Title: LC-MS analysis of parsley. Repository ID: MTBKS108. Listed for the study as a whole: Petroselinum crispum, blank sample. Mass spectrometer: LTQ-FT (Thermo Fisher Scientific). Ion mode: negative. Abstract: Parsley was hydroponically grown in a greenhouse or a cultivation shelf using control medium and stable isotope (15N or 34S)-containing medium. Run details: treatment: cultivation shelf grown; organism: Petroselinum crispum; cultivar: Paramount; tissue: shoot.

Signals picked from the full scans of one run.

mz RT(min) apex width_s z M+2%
307.8556 5.68 5.8e3 235 - -
352.8533 5.68 5.6e3 255 - -
207.0509 5.99 8.5e3 326 - -
235.9258 6.97 7.8e3 235 - -
227.0770 9.56 1.1e4 345 - -
207.9330 9.56 5.3e3 92 - -
272.9588 9.86 6.9e5 73 1 27
516.8971 9.86 4.4e5 73 - -
386.9390 9.86 4.0e5 73 1 40
402.9166 9.86 3.9e5 73 - -
500.9191 9.86 3.2e5 55 - -
518.8955 9.86 2.7e5 73 - -
288.9364 9.86 2.5e5 73 - -
502.9183 9.86 2.2e5 109 - -
404.9139 9.86 1.2e5 73 - -
418.8937 9.86 1.0e5 73 - -
158.9785 9.86 4.2e4 73 - -
290.9335 9.86 2.8e4 73 - -
174.9559 9.86 1.7e4 73 - -
614.7451 11.38 9.6e4 221 - -
562.9580 11.38 9.0e4 205 - -
562.0764 11.38 8.7e4 224 - -
519.2152 11.38 8.0e4 170 - -
967.4415 11.38 7.6e4 205 - -
552.7507 11.38 7.2e4 91 - -
677.0268 11.38 6.5e4 107 - -
750.2158 11.38 6.4e4 72 - -
610.5688 11.38 6.0e4 83 - -
1124.1162 11.68 4.9e4 119 - -
959.6713 11.68 4.5e4 137 - -
839.1612 11.68 3.0e4 132 - -
612.6481 11.98 8.1e4 224 - -
269.0876 11.98 2.8e4 884 - -
225.0614 12.24 9.7e5 59 - -
207.0508 12.24 3.2e5 41 - -
439.0845 12.24 6.5e4 41 - -
560.3263 12.24 4.8e4 149 - -
613.6962 12.24 4.8e4 113 - -
404.1040 12.95 1.3e7 46 - -
387.1139 12.95 4.7e6 46 - -
